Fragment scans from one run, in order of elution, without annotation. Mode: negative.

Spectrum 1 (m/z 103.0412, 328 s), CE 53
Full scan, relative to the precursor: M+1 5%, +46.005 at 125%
strong (>30%): 57.034 59.014 64.924 73.030 103.041

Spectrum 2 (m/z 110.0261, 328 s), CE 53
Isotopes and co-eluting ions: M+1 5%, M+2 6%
strong (>30%): 56.046 82.030 91.974 110.026

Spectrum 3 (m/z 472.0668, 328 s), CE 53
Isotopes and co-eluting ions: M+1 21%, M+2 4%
strong (>30%): 61.973 80.032 91.973 148.042 161.951 204.991 257.932

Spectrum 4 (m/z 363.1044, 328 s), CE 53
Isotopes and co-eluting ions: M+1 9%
strong (>30%): 55.037 87.060 91.973 159.180 240.766

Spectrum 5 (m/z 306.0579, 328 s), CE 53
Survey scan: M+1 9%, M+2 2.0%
strong (>30%): 61.988 91.977 120.064 172.132 299.221

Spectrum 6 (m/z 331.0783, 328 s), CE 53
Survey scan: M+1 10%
strong (>30%): 65.840 84.063 86.220 87.009 224.913 243.358

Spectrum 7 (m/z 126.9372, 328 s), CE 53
strong (>30%): 68.392 82.388 82.947 83.096 101.506 107.363

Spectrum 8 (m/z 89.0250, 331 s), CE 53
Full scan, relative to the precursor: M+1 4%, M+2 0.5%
strong (>30%): 89.025
weak (<5%): 71.014 87.009

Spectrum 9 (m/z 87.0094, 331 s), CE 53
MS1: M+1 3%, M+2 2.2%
strong (>30%): 87.009
medium (5-30%): 55.234 62.927 63.453 67.233 67.309 70.062 77.559 82.308

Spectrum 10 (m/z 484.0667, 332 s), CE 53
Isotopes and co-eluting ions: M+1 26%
strong (>30%): 159.034 160.042 239.998 290.788 293.818 312.367 343.093 401.490

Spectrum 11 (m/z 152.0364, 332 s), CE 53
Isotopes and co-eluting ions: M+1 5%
strong (>30%): 50.369 53.368 70.027 90.590 94.009 104.360

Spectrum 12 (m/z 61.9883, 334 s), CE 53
strong (>30%): 61.988

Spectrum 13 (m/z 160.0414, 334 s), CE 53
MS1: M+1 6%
strong (>30%): 160.042
medium (5-30%): 91.976 131.039

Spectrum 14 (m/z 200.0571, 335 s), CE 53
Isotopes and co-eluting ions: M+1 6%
strong (>30%): 82.031 91.974 110.026 122.026 166.190
medium (5-30%): 60.933

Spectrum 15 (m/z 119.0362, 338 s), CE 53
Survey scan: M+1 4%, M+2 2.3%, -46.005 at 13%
strong (>30%): 72.993 75.009 119.036
medium (5-30%): 55.019 73.030

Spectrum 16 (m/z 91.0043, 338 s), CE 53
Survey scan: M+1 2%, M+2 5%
strong (>30%): 62.361

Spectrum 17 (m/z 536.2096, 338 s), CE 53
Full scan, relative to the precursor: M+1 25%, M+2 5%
strong (>30%): 98.080 110.100 292.141 411.967 436.802 493.330 498.470

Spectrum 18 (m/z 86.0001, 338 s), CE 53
strong (>30%): 86.000
medium (5-30%): 56.157 71.534 74.861 77.615 81.219

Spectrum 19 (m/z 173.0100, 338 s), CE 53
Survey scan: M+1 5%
strong (>30%): 58.030 85.030 91.977 155.047
medium (5-30%): 162.016

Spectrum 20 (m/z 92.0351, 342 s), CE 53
strong (>30%): 92.035
medium (5-30%): 73.037

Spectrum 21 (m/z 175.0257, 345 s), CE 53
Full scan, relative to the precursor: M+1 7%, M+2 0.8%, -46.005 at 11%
strong (>30%): 87.009
medium (5-30%): 59.035 76.054 114.032 145.187

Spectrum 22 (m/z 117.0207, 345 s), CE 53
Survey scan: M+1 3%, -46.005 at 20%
strong (>30%): 73.030 99.927
medium (5-30%): 71.050 91.974

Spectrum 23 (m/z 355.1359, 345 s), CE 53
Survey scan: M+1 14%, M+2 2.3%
strong (>30%): 61.988 91.976
medium (5-30%): 154.016 292.141

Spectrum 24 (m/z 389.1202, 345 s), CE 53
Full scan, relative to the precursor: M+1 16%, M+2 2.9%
strong (>30%): 61.988 73.077 225.146 376.377

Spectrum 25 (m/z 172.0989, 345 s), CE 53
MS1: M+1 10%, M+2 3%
strong (>30%): 67.908 91.972 91.977 110.099 128.881

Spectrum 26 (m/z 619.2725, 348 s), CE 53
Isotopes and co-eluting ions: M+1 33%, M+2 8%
strong (>30%): 59.014 63.964 66.895 77.890 91.975 167.804 184.171 326.125 553.130 574.130

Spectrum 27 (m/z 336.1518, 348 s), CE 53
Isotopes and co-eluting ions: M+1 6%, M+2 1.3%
strong (>30%): 59.014 81.051 91.976 127.091 216.110 265.294 326.940

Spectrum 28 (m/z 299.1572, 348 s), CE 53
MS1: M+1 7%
strong (>30%): 56.048 91.973 91.977 100.901

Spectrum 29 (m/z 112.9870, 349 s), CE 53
strong (>30%): 68.996 91.977
medium (5-30%): 51.428 58.958 62.723 65.100 78.158 105.728

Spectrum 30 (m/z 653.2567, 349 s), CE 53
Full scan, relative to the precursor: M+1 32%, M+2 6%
strong (>30%): 70.996 71.938 91.972 91.978 97.028 113.858 145.914 307.340 326.125 469.324 559.603

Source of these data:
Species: Rattus norvegicus
MS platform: Thermo Q Exactive Orbitrap
Study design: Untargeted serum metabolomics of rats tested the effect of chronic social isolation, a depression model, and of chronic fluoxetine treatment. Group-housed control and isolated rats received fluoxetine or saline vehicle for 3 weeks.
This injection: material: serum; dose: 15 mg/kg/day; health: control (group housed); treatment: fluoxetine; time: 3 weeks treatment
Project: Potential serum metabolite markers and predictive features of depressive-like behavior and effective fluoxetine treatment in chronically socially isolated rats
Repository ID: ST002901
